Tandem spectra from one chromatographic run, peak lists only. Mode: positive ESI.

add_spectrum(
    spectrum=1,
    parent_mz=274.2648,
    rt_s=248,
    mass_to_charge=[85.0808, 86.0415, 88.0558, 102.0724, 106.0681, 230.2359, 231.2382, 256.2531, 257.2556, 274.2643],
    i=[1, 1, 11, 5, 12, 4, 1, 16, 4, 100]
)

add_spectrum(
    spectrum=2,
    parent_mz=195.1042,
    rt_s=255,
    mass_to_charge=[78.9477, 78.9783, 98.0411, 103.9309, 107.0310, 108.0321, 135.0285, 136.0362, 154.0548, 177.0882],
    i=[6, 8, 18, 6, 100, 10, 79, 8, 8, 7]
)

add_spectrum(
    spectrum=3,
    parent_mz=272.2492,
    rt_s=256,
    mass_to_charge=[83.0633, 84.9417, 86.0407, 100.0546, 102.0731, 104.9770, 106.0687, 190.9861, 254.2374, 256.2564],
    i=[14, 29, 57, 60, 25, 17, 52, 14, 100, 43]
)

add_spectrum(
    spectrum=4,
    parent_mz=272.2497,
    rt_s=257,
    mass_to_charge=[86.0369, 88.0564, 100.0574, 106.0673, 212.2310, 254.2361, 255.2405, 256.2541, 270.3047, 272.2538],
    i=[9, 13, 15, 20, 7, 100, 30, 18, 7, 11]
)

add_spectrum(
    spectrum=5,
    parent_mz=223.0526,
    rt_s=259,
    mass_to_charge=[86.0775, 91.0373, 132.9079, 140.9442, 165.1208, 190.9926, 194.9826, 207.0224, 208.9998, 210.9991],
    i=[14, 25, 12, 11, 12, 36, 21, 100, 59, 15]
)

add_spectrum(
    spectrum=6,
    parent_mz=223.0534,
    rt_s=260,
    mass_to_charge=[84.9420, 120.0417, 134.9263, 190.9849, 205.0201, 207.0204, 209.0004, 210.0043, 210.8886, 223.0564],
    i=[18, 10, 11, 28, 12, 53, 100, 31, 13, 13]
)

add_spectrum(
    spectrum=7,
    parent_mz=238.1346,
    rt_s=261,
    mass_to_charge=[95.0648, 109.0468, 110.0474, 136.0936, 149.0470, 178.0623, 178.1090, 179.1152, 212.8655, 225.0312],
    i=[10, 10, 8, 8, 9, 11, 100, 14, 9, 10]
)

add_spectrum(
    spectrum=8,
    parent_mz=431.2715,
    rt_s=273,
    mass_to_charge=[134.9841, 196.9392, 210.0379, 218.9081, 243.1346, 254.9997, 280.2929, 288.9051, 429.2581, 431.2724],
    i=[9, 9, 11, 8, 10, 10, 8, 8, 23, 100]
)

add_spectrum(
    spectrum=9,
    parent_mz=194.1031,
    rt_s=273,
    mass_to_charge=[81.0519, 87.9927, 98.0403, 98.9587, 105.0549, 107.0295, 135.0280, 136.0296, 136.0850, 154.9863],
    i=[8, 7, 11, 8, 8, 57, 100, 8, 7, 5]
)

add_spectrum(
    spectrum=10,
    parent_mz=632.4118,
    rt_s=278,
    mass_to_charge=[337.2432, 355.2568, 356.2592, 373.2674, 374.2696, 431.2718, 447.2378, 465.2513, 466.2539, 483.2618],
    i=[5, 100, 26, 21, 7, 16, 13, 22, 7, 6]
)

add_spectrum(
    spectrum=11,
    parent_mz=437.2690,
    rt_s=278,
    mass_to_charge=[190.0798, 245.1453, 355.2568, 356.2606, 408.1766, 409.1743, 410.1902, 427.1828, 434.2765, 435.2751],
    i=[14, 15, 100, 54, 14, 19, 22, 20, 46, 22]
)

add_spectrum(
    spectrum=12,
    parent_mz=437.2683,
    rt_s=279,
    mass_to_charge=[199.1266, 273.1743, 355.2546, 356.2618, 409.1763, 410.1779, 411.1847, 427.1885, 434.2833, 435.2845],
    i=[5, 6, 100, 11, 18, 14, 7, 26, 30, 6]
)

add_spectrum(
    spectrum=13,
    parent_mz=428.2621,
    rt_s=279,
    mass_to_charge=[147.1015, 159.1018, 213.1517, 245.1419, 319.2343, 337.2462, 355.2561, 356.2597, 357.2663, 373.2687],
    i=[4, 3, 6, 7, 3, 3, 100, 27, 3, 7]
)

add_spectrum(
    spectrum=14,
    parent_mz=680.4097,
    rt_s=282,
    mass_to_charge=[355.2566, 356.2618, 373.2690, 374.2740, 428.7607, 465.2473, 483.2612, 623.4213, 632.4205, 651.3933],
    i=[100, 35, 44, 9, 7, 13, 11, 8, 9, 10]
)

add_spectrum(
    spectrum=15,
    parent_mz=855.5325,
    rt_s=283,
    mass_to_charge=[84.0632, 429.2260, 431.2702, 447.2393, 448.2447, 453.2559, 465.2506, 466.2483, 483.2650, 855.5292],
    i=[17, 13, 21, 41, 28, 42, 89, 19, 12, 100]
)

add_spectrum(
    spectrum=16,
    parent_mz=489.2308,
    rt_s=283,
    mass_to_charge=[80.9274, 337.2444, 355.2592, 429.2283, 431.2749, 432.2707, 434.2438, 447.2376, 453.2494, 465.2479],
    i=[26, 19, 24, 35, 96, 30, 19, 79, 27, 100]
)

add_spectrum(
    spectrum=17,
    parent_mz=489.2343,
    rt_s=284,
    mass_to_charge=[80.9274, 337.2450, 431.2709, 432.2725, 447.2373, 448.2418, 453.2567, 456.2389, 465.2469, 483.2569],
    i=[28, 25, 78, 23, 74, 33, 24, 32, 100, 23]
)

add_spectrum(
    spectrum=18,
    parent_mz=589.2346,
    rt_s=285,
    mass_to_charge=[250.1617, 355.2625, 432.2717, 453.2555, 454.2568, 465.2437, 466.2311, 480.3798, 495.1802, 521.2444],
    i=[15, 15, 20, 100, 31, 14, 17, 15, 13, 33]
)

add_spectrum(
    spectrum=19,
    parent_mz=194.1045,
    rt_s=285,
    mass_to_charge=[98.0429, 107.0304, 116.9179, 123.0783, 134.0421, 135.0280, 136.0323, 177.0098, 180.8351, 194.1052],
    i=[11, 77, 7, 7, 7, 100, 24, 8, 14, 6]
)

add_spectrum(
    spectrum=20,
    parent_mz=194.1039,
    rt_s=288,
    mass_to_charge=[100.0602, 104.0436, 107.0322, 108.0373, 122.0246, 129.9911, 134.0516, 135.0278, 136.0276, 194.1044],
    i=[6, 6, 79, 6, 6, 6, 7, 100, 7, 11]
)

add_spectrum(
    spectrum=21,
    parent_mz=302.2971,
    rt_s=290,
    mass_to_charge=[85.0625, 88.0553, 106.0676, 146.9890, 240.2563, 258.2677, 260.9241, 270.0566, 284.2859, 302.2980],
    i=[4, 17, 3, 4, 4, 5, 4, 4, 19, 100]
)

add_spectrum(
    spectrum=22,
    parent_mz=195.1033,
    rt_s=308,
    mass_to_charge=[86.9443, 98.0402, 107.0301, 122.0413, 135.0282, 136.0316, 154.0582, 195.1031],
    i=[6, 5, 75, 6, 100, 9, 9, 7]
)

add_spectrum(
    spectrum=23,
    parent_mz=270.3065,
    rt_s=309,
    mass_to_charge=[78.9919, 86.0388, 95.0660, 103.1107, 156.1690, 184.1883, 186.2079, 187.2095, 206.1020, 270.3066],
    i=[3, 4, 7, 4, 4, 4, 35, 4, 4, 100]
)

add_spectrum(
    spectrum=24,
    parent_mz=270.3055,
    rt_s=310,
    mass_to_charge=[84.9371, 86.0832, 102.1095, 114.0708, 115.9885, 157.0047, 184.1910, 186.2079, 187.2180, 270.3075],
    i=[1, 1, 3, 1, 1, 1, 3, 26, 2, 100]
)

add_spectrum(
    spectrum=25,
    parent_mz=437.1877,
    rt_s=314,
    mass_to_charge=[90.9554, 93.0249, 166.9977, 168.9245, 219.0146, 226.1051, 232.9217, 272.9693, 435.2410, 437.1887],
    i=[10, 10, 12, 10, 7, 9, 10, 9, 11, 100]
)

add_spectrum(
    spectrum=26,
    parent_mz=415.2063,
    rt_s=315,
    mass_to_charge=[83.0279, 91.0356, 105.0524, 119.0684, 120.0731, 135.0638, 205.8835, 242.9383, 256.8941, 312.9855],
    i=[5, 18, 4, 100, 11, 12, 5, 6, 4, 5]
)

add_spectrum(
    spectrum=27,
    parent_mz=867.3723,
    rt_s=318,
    mass_to_charge=[120.0630, 145.0787, 260.1358, 310.7216, 406.2306, 437.1942, 453.1652, 454.1711, 455.1570, 784.8842],
    i=[5, 5, 6, 6, 5, 6, 100, 22, 13, 7]
)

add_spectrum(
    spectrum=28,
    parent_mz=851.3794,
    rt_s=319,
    mass_to_charge=[216.9361, 228.1237, 354.8294, 368.1795, 437.1893, 438.1984, 441.1886, 450.8729, 645.9037, 771.3259],
    i=[6, 6, 10, 6, 100, 26, 6, 6, 8, 7]
)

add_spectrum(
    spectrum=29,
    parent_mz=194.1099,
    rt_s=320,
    mass_to_charge=[91.0331, 95.0339, 105.0538, 107.0299, 120.0639, 123.0637, 135.0273, 150.0015, 151.0543, 162.0625],
    i=[10, 10, 13, 71, 9, 10, 100, 10, 8, 9]
)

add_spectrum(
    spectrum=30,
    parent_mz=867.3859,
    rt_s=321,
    mass_to_charge=[214.1139, 242.1320, 264.9067, 320.8948, 437.1908, 453.1667, 454.1685, 455.1630, 659.8400, 706.2847],
    i=[9, 8, 7, 8, 7, 100, 16, 18, 9, 9]
)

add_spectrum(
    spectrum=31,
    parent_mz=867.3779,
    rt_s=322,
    mass_to_charge=[84.0658, 226.9407, 262.9144, 437.1994, 453.1639, 454.1712, 455.1639, 458.8491, 644.2636, 760.9847],
    i=[13, 17, 15, 16, 100, 63, 16, 15, 20, 13]
)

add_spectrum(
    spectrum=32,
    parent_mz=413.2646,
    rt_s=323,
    mass_to_charge=[91.0365, 93.0544, 103.0338, 119.0034, 119.0685, 135.0623, 173.0862, 225.0225, 242.0640, 250.9288],
    i=[11, 11, 9, 12, 100, 10, 9, 8, 8, 14]
)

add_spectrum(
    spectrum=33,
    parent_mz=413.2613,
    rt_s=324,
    mass_to_charge=[91.0360, 119.0692, 120.0728, 128.9344, 134.0546, 135.0626, 152.8808, 166.9257, 278.8554, 413.2631],
    i=[11, 100, 11, 11, 10, 21, 11, 11, 14, 72]
)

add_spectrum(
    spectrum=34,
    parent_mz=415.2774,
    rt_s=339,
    mass_to_charge=[81.0511, 95.0655, 161.1201, 221.1506, 281.1116, 299.1215, 357.2777, 397.2607, 413.1996, 415.2790],
    i=[4, 4, 6, 4, 4, 5, 12, 6, 4, 100]
)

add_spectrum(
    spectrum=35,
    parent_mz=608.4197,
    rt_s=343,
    mass_to_charge=[221.1428, 339.2603, 357.2739, 358.2767, 359.2758, 431.2430, 432.2400, 449.2535, 450.2570, 467.2670],
    i=[4, 6, 100, 30, 4, 20, 4, 22, 8, 16]
)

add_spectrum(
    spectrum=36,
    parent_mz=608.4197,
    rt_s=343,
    mass_to_charge=[339.2596, 357.2727, 358.2760, 359.2780, 413.2325, 431.2442, 432.2448, 449.2550, 450.2647, 467.2622],
    i=[5, 100, 31, 5, 4, 17, 8, 30, 8, 15]
)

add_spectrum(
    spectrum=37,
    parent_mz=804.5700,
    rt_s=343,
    mass_to_charge=[357.2724, 415.2776, 416.2812, 417.2836, 433.2885, 434.2916, 608.4189, 608.9211],
    i=[4, 100, 20, 2, 17, 3, 3, 3]
)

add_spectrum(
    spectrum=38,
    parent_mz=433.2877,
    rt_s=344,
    mass_to_charge=[147.1041, 161.1186, 215.1699, 247.1596, 357.2723, 358.2736, 395.2210, 413.2333, 414.2382, 431.2426],
    i=[11, 10, 11, 13, 61, 19, 18, 61, 21, 100]
)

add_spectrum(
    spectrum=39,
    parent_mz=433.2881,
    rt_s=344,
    mass_to_charge=[119.0689, 161.1178, 215.1675, 357.2716, 358.2729, 395.2201, 396.2261, 413.2317, 414.2356, 431.2442],
    i=[8, 11, 11, 98, 20, 27, 11, 60, 24, 100]
)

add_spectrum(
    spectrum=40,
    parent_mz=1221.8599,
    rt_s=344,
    mass_to_charge=[437.2594, 438.2644, 823.5322, 824.5547, 825.5493, 826.5494, 827.5414, 829.5615, 830.5619, 831.5678],
    i=[47, 10, 4, 11, 12, 3, 4, 100, 49, 15]
)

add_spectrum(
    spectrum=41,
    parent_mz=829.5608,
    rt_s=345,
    mass_to_charge=[415.2796, 416.2828, 437.1923, 437.2606, 438.1933, 438.2644, 439.1937, 439.2643, 757.5281, 829.5582],
    i=[12, 3, 29, 100, 12, 30, 2, 6, 4, 7]
)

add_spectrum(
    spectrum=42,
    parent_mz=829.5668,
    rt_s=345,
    mass_to_charge=[415.2798, 433.2858, 437.1898, 437.2604, 438.1905, 438.2651, 439.2693, 455.2705, 757.5244, 829.5609],
    i=[10, 3, 35, 100, 8, 26, 6, 4, 5, 10]
)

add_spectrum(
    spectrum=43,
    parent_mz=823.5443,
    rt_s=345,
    mass_to_charge=[416.2758, 431.2509, 432.2538, 437.1862, 437.2603, 449.2521, 450.2491, 467.2657, 618.8865, 823.5401],
    i=[11, 55, 10, 21, 91, 38, 10, 26, 11, 100]
)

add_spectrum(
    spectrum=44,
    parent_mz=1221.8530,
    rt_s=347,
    mass_to_charge=[437.2585, 438.2639, 823.5361, 824.5474, 825.5486, 826.5457, 827.5308, 829.5574, 830.5607, 831.5663],
    i=[50, 10, 3, 15, 15, 5, 3, 100, 47, 17]
)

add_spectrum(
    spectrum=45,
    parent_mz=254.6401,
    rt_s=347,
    mass_to_charge=[93.0508, 95.0659, 107.0662, 149.1187, 170.0664, 177.0715, 184.0809, 197.0866, 225.1213, 234.1235],
    i=[20, 22, 48, 22, 43, 26, 39, 26, 100, 39]
)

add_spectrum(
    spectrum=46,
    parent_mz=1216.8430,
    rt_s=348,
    mass_to_charge=[431.2567, 437.2588, 438.2620, 823.5411, 824.5451, 825.5490, 826.5540, 829.5579, 830.5616, 831.5601],
    i=[4, 29, 5, 100, 50, 15, 3, 41, 17, 3]
)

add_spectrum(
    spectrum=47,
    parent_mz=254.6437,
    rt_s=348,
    mass_to_charge=[95.0681, 170.0609, 171.0722, 178.0793, 197.0897, 198.1037, 207.1093, 216.1184, 225.1205, 234.1287],
    i=[35, 40, 28, 29, 52, 36, 35, 25, 100, 37]
)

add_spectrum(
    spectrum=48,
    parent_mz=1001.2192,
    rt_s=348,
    mass_to_charge=[357.2704, 358.2771, 599.4191, 599.9164, 608.4194, 608.9191, 609.4228, 609.9191, 823.5439, 824.5349],
    i=[17, 5, 4, 6, 100, 74, 24, 15, 4, 4]
)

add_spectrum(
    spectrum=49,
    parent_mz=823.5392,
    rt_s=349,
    mass_to_charge=[415.2816, 431.2535, 437.1873, 437.2625, 449.2509, 450.2557, 467.2633, 628.4026, 629.9122, 823.5399],
    i=[37, 42, 13, 94, 50, 24, 37, 13, 11, 100]
)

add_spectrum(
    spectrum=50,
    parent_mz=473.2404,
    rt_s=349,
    mass_to_charge=[80.9284, 395.2143, 413.2368, 415.2762, 416.2833, 431.2407, 433.2863, 437.2593, 449.2536, 467.2697],
    i=[26, 16, 32, 100, 12, 46, 13, 35, 55, 19]
)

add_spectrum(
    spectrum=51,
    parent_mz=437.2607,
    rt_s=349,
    mass_to_charge=[93.0498, 107.0670, 109.0807, 135.1114, 149.1193, 215.1655, 357.2760, 417.2251, 435.2472, 437.2613],
    i=[18, 15, 9, 13, 13, 16, 29, 13, 24, 100]
)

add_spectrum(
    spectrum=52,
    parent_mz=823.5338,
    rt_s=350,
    mass_to_charge=[416.2750, 431.2451, 432.2469, 437.1846, 437.2604, 449.2583, 450.2566, 467.2688, 627.3873, 823.5390],
    i=[9, 25, 10, 21, 75, 43, 9, 40, 19, 100]
)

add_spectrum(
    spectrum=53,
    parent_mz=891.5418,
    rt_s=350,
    mass_to_charge=[437.2574, 495.2150, 497.2092, 498.2233, 500.2679, 548.2421, 845.5219, 846.5464, 851.5421, 852.5295],
    i=[100, 48, 18, 19, 30, 17, 63, 39, 46, 17]
)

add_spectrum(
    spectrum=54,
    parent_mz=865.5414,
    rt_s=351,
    mass_to_charge=[226.9445, 389.1578, 437.2647, 473.2371, 474.2316, 474.2712, 475.2364, 476.2469, 664.2911, 798.2053],
    i=[15, 9, 44, 100, 40, 10, 31, 15, 10, 9]
)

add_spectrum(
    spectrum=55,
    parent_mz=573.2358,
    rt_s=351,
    mass_to_charge=[183.0445, 194.9213, 289.1338, 416.2838, 437.2602, 438.2621, 439.2607, 449.2513, 505.2424, 506.2534],
    i=[11, 11, 12, 15, 100, 42, 12, 12, 14, 14]
)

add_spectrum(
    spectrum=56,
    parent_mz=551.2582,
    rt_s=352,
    mass_to_charge=[195.1233, 243.1219, 395.2364, 437.2560, 438.2624, 439.2701, 449.2508, 453.1946, 478.9595, 505.2619],
    i=[8, 8, 20, 100, 43, 17, 13, 7, 7, 19]
)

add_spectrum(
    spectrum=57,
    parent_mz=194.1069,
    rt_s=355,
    mass_to_charge=[90.9559, 102.9290, 107.0079, 107.0307, 135.0274, 136.0308],
    i=[6, 4, 8, 66, 100, 18]
)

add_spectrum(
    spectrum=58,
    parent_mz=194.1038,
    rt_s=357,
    mass_to_charge=[107.0297, 108.0310, 117.0568, 123.0783, 135.0277, 135.0727, 141.0124, 157.0020],
    i=[89, 5, 12, 8, 100, 11, 13, 9]
)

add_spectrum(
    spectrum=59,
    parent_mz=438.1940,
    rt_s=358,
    mass_to_charge=[128.9406, 168.9198, 200.9995, 242.0759, 251.1074, 303.1179, 361.2218, 391.1508, 405.3074, 426.8046],
    i=[100, 76, 78, 58, 55, 64, 67, 69, 73, 62]
)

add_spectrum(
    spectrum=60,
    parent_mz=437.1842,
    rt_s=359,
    mass_to_charge=[120.9745, 132.0361, 158.9474, 196.9193, 232.9012, 258.9515, 324.8496, 358.2686, 418.2524, 437.1840],
    i=[11, 20, 12, 11, 11, 9, 10, 10, 10, 100]
)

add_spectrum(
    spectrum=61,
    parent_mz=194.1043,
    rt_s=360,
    mass_to_charge=[77.0183, 103.0360, 105.0527, 107.0318, 108.0394, 135.0275, 150.0004, 153.0479, 163.0698, 192.0911],
    i=[17, 10, 22, 78, 16, 100, 11, 10, 10, 10]
)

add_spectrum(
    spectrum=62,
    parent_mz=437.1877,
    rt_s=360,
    mass_to_charge=[81.0499, 82.9226, 187.0632, 212.0546, 234.9100, 304.1208, 349.1588, 387.2788, 393.2011, 437.1875],
    i=[7, 7, 8, 7, 6, 8, 8, 7, 8, 100]
)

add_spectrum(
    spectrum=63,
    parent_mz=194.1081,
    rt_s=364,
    mass_to_charge=[83.9080, 107.0304, 125.0224, 135.0274, 194.1084],
    i=[5, 100, 7, 75, 23]
)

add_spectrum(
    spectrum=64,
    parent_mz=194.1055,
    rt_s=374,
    mass_to_charge=[98.0424, 107.0310, 108.0314, 135.0273, 136.0301, 137.0865, 141.9360, 149.0411, 150.0323, 154.0638],
    i=[8, 100, 12, 71, 11, 6, 8, 5, 8, 8]
)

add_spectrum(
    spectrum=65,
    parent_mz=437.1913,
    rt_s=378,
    mass_to_charge=[125.0050, 158.9603, 162.0057, 174.9657, 191.0288, 229.1730, 256.0064, 303.1152, 375.1292, 437.1896],
    i=[9, 10, 13, 8, 8, 8, 8, 13, 8, 100]
)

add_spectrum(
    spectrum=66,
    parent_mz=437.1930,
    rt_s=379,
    mass_to_charge=[128.9333, 130.1216, 135.1020, 158.9440, 158.9582, 166.9950, 205.9362, 213.0659, 340.3267, 437.1897],
    i=[8, 9, 11, 8, 9, 9, 12, 15, 9, 100]
)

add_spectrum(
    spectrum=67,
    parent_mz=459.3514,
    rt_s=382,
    mass_to_charge=[115.0680, 163.9008, 164.9188, 191.0156, 261.1360, 327.0898, 331.1843, 358.2617, 457.3076, 459.3540],
    i=[12, 12, 20, 11, 13, 11, 12, 12, 11, 100]
)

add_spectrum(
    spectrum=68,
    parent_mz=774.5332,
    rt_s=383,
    mass_to_charge=[84.0621, 148.9455, 158.9511, 200.9422, 226.9432, 436.8614, 437.1906, 438.1940, 439.1895, 772.8311],
    i=[4, 4, 14, 8, 7, 4, 100, 21, 7, 5]
)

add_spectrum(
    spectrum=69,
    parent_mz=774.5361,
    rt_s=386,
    mass_to_charge=[90.9547, 158.9506, 200.9392, 226.9400, 310.9236, 437.1900, 438.1898, 439.2040, 446.9044, 548.7658],
    i=[5, 8, 10, 27, 6, 100, 20, 6, 6, 6]
)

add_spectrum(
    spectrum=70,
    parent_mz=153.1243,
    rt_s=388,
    mass_to_charge=[96.0605, 97.0560, 105.0251, 106.0454, 126.0981, 151.0809, 153.1240],
    i=[17, 4, 5, 5, 10, 5, 100]
)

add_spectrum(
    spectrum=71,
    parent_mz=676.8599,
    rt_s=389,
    mass_to_charge=[111.1027, 188.1009, 200.9399, 226.9398, 319.2125, 336.8312, 343.1330, 392.8376, 419.1801, 446.8976],
    i=[16, 14, 100, 20, 12, 12, 13, 12, 17, 14]
)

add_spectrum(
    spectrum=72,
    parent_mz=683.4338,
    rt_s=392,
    mass_to_charge=[126.9456, 140.0525, 167.0466, 227.9609, 272.9655, 320.0072, 390.8430, 484.8057, 545.2356, 683.4344],
    i=[9, 9, 11, 10, 10, 10, 9, 9, 10, 100]
)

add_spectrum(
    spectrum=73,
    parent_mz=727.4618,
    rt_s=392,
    mass_to_charge=[90.9580, 197.9080, 200.9383, 216.9299, 289.0193, 352.8246, 390.2934, 691.4443, 725.2974, 727.4610],
    i=[9, 10, 18, 10, 9, 9, 9, 9, 13, 100]
)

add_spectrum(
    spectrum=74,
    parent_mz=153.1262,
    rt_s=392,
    mass_to_charge=[83.9325, 85.0183, 96.0622, 111.0736, 125.0896, 153.1225],
    i=[9, 5, 13, 8, 21, 100]
)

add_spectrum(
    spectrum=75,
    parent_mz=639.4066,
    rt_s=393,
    mass_to_charge=[90.9562, 158.9480, 200.9384, 232.9103, 279.1531, 305.9066, 636.4456, 637.4053, 637.4473, 639.4114],
    i=[10, 15, 16, 9, 8, 10, 10, 11, 14, 100]
)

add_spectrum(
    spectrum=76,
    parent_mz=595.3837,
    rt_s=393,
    mass_to_charge=[170.9962, 184.8764, 200.9420, 252.1551, 252.8619, 258.9819, 320.8571, 322.9717, 441.3400, 595.3785],
    i=[12, 44, 14, 11, 21, 11, 11, 11, 11, 100]
)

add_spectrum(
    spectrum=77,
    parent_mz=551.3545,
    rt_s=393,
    mass_to_charge=[140.0486, 203.1364, 215.0863, 238.9259, 348.9404, 370.3284, 437.2587, 535.5137, 549.3365, 551.3536],
    i=[7, 7, 8, 9, 7, 7, 13, 7, 7, 100]
)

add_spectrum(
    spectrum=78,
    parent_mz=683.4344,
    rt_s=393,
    mass_to_charge=[128.9369, 158.9487, 240.9194, 269.1796, 285.1365, 312.3684, 388.2808, 481.2040, 506.8941, 683.4365],
    i=[19, 18, 18, 14, 12, 13, 12, 12, 12, 100]
)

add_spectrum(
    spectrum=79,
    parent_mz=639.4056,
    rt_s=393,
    mass_to_charge=[140.0478, 158.9460, 191.0215, 264.9173, 298.2451, 301.1334, 437.1886, 440.2458, 636.4401, 639.4109],
    i=[11, 12, 12, 13, 14, 16, 11, 10, 17, 100]
)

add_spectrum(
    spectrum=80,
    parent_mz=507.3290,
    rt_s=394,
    mass_to_charge=[158.9513, 195.0426, 200.9378, 276.9460, 319.1779, 438.1806, 449.3307, 504.3707, 504.9229, 507.3255],
    i=[13, 9, 9, 10, 9, 10, 13, 12, 14, 100]
)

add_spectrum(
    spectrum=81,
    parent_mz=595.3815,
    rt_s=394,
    mass_to_charge=[184.8775, 226.9398, 252.8656, 265.2704, 320.8529, 352.9065, 406.2166, 409.1066, 509.2686, 595.3788],
    i=[15, 15, 12, 9, 12, 9, 9, 15, 9, 100]
)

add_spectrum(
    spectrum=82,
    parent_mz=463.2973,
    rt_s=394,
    mass_to_charge=[151.1279, 175.1319, 184.8771, 218.0603, 262.8632, 284.8386, 288.0143, 333.2705, 376.2828, 463.3001],
    i=[11, 10, 11, 9, 9, 9, 10, 11, 9, 100]
)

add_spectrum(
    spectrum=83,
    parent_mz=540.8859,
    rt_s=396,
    mass_to_charge=[90.9560, 123.0267, 158.9446, 174.9480, 200.9396, 224.0520, 256.2536, 257.2522, 312.2957, 336.9142],
    i=[7, 6, 15, 7, 100, 7, 13, 6, 10, 9]
)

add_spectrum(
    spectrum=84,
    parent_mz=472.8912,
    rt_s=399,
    mass_to_charge=[194.0673, 200.9372, 207.1114, 226.9441, 288.8676, 294.8574, 427.1455, 470.4452, 471.2380, 471.3307],
    i=[12, 100, 8, 10, 7, 7, 8, 7, 9, 7]
)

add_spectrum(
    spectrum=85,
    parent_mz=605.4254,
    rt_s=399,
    mass_to_charge=[90.9595, 184.8757, 200.9394, 226.9394, 267.1178, 336.9200, 368.8687, 461.2550, 469.1701, 471.2680],
    i=[6, 6, 100, 6, 6, 11, 6, 6, 6, 6]
)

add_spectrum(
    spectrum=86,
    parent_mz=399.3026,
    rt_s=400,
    mass_to_charge=[83.0676, 128.9346, 166.9689, 182.8824, 184.8746, 199.0639, 203.0956, 213.1551, 381.1981, 399.3059],
    i=[10, 11, 11, 11, 12, 11, 12, 11, 10, 100]
)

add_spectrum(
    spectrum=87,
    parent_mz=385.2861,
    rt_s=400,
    mass_to_charge=[109.0799, 146.9848, 160.0733, 180.8845, 241.1889, 252.0468, 297.2348, 317.1220, 383.2622, 385.2879],
    i=[10, 9, 10, 9, 9, 10, 14, 10, 12, 100]
)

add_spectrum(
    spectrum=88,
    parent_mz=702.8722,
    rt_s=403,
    mass_to_charge=[90.9578, 148.9666, 158.9479, 226.9414, 263.9652, 289.8902, 294.8555, 362.9181, 443.3679, 559.3306],
    i=[17, 5, 16, 100, 5, 5, 9, 14, 6, 5]
)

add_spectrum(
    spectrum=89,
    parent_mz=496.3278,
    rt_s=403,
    mass_to_charge=[90.9564, 121.0458, 158.9494, 184.8755, 226.9403, 290.9522, 358.1392, 425.1931, 453.2365, 496.3282],
    i=[52, 8, 68, 13, 100, 10, 8, 8, 14, 38]
)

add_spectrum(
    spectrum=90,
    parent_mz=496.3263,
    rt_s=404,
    mass_to_charge=[83.0378, 90.9567, 95.0308, 158.9497, 177.0046, 211.0868, 226.9397, 259.2842, 494.5078, 496.3215],
    i=[8, 36, 7, 98, 7, 7, 100, 8, 9, 31]
)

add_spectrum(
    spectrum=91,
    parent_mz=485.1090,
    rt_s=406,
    mass_to_charge=[158.9462, 184.8762, 218.2029, 228.2186, 259.1954, 283.2485, 426.2167, 437.2586, 438.2617, 485.1061],
    i=[23, 15, 17, 42, 16, 29, 24, 50, 17, 100]
)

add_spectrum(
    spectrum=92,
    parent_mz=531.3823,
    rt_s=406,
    mass_to_charge=[90.9582, 158.9505, 200.9360, 226.9404, 343.1728, 348.7905, 394.0598, 455.3749, 529.3647, 531.3813],
    i=[10, 14, 9, 5, 7, 6, 5, 6, 5, 100]
)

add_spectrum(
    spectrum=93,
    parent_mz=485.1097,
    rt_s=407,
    mass_to_charge=[88.0515, 90.9530, 95.0658, 128.9400, 228.2154, 257.2299, 283.2469, 311.2911, 437.2619, 485.1113],
    i=[12, 17, 20, 28, 21, 12, 13, 17, 24, 100]
)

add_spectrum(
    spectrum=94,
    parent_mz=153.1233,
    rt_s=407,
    mass_to_charge=[83.0385, 96.0621, 98.0646, 109.0568, 111.0715, 125.0926, 137.0683, 138.0978, 151.1014, 153.1230],
    i=[4, 10, 4, 3, 5, 16, 4, 6, 4, 100]
)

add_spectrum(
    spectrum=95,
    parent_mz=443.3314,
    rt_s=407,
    mass_to_charge=[128.9376, 193.1891, 212.1335, 240.9001, 283.2604, 352.1614, 377.2980, 441.3216, 441.8098, 443.3296],
    i=[23, 8, 5, 5, 8, 8, 5, 8, 6, 100]
)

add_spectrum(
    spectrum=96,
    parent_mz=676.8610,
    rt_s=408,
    mass_to_charge=[90.9591, 200.9400, 226.9404, 336.9161, 337.9268, 358.9128, 404.9101, 410.3401, 448.2989, 594.8551],
    i=[14, 100, 13, 25, 6, 5, 9, 5, 6, 6]
)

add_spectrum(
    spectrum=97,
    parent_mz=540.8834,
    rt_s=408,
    mass_to_charge=[134.9874, 200.9397, 256.2514, 258.2604, 274.2656, 283.2533, 284.2902, 311.2883, 312.2847, 313.2113],
    i=[8, 100, 26, 9, 5, 26, 12, 21, 6, 5]
)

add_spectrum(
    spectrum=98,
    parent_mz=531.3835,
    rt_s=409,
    mass_to_charge=[83.0706, 90.9562, 158.9496, 184.8819, 201.9423, 255.2244, 283.2504, 311.2953, 497.8145, 531.3839],
    i=[5, 9, 9, 8, 5, 8, 36, 5, 6, 100]
)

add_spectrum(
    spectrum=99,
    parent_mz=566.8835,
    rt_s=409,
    mass_to_charge=[90.9575, 158.9512, 226.8642, 226.9402, 246.9887, 284.2841, 311.2875, 312.3252, 362.8445, 564.3842],
    i=[79, 76, 10, 100, 10, 22, 20, 24, 11, 13]
)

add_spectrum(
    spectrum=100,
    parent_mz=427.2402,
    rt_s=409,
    mass_to_charge=[90.9578, 93.0466, 104.9755, 135.0111, 157.0921, 158.9488, 195.0825, 201.1925, 226.9387, 357.1366],
    i=[100, 9, 10, 10, 9, 49, 9, 11, 37, 11]
)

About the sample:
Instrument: maXis
Preparation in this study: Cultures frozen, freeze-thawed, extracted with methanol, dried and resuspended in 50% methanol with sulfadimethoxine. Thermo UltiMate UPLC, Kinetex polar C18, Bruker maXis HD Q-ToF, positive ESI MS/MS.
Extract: methanol
Method: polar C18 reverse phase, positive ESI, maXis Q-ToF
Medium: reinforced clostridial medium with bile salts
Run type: medium control
Time: 72 h anaerobic incubation
Strain: Propionibacterium acnes HL005PA2
Dataset: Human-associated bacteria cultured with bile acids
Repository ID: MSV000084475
